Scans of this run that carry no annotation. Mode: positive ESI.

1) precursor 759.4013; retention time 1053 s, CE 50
mz <- c(95.2213, 110.0712, 143.9083, 225.4327, 228.4210)
ab <- c(64, 100, 59, 70, 87)

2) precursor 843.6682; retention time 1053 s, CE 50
mz <- c(110.0718, 176.6509, 228.4254)
ab <- c(100, 42, 70)

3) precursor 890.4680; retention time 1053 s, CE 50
mz <- c(460.9815)
ab <- c(100)

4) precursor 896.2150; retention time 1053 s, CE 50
mz <- c(105.5158, 110.0708, 199.7086, 216.4972)
ab <- c(55, 100, 59, 50)

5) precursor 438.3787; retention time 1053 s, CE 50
mz <- c(58.6768, 59.0868, 74.3488, 84.7835, 196.9532, 210.5367)
ab <- c(91, 93, 95, 85, 93, 100)

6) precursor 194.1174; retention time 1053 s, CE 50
mz <- c(58.0652, 107.0494, 109.9431, 135.0440, 194.1177)
ab <- c(28, 25, 8, 100, 47)

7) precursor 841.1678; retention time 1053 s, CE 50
mz <- c(473.5504, 543.1813)
ab <- c(100, 97)

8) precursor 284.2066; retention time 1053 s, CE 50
mz <- c(51.8022, 55.3200, 89.4108, 93.1027, 96.2646, 192.8279, 281.7452)
ab <- c(88, 100, 88, 88, 92, 99, 93)

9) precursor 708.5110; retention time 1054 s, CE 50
mz <- c(327.0783, 383.1410, 403.4332, 439.2043, 495.2643, 551.3312, 607.3887, 626.3510)
ab <- c(59, 49, 15, 46, 100, 64, 23, 15)

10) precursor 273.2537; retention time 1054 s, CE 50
mz <- c(50.9225, 58.2656, 63.0021, 72.8109, 75.8159, 80.2458, 84.5215, 87.6486, 156.2111, 180.0799, 186.2706, 224.7321, 236.3788)
ab <- c(74, 78, 92, 82, 79, 78, 87, 87, 79, 100, 83, 83, 87)

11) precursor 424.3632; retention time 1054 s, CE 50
mz <- c(104.0730, 116.2763, 142.9033)
ab <- c(81, 100, 98)

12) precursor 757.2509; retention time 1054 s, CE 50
mz <- c(93.8970, 136.0369, 223.4088, 720.4185)
ab <- c(82, 100, 92, 88)

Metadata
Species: Homo sapiens (uninfected)
MS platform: Thermo Orbitrap Exploris 240
Treatment: vehicle (DMSO)
Time: 12 h
Health: uninfected
Material: red blood cells
Sample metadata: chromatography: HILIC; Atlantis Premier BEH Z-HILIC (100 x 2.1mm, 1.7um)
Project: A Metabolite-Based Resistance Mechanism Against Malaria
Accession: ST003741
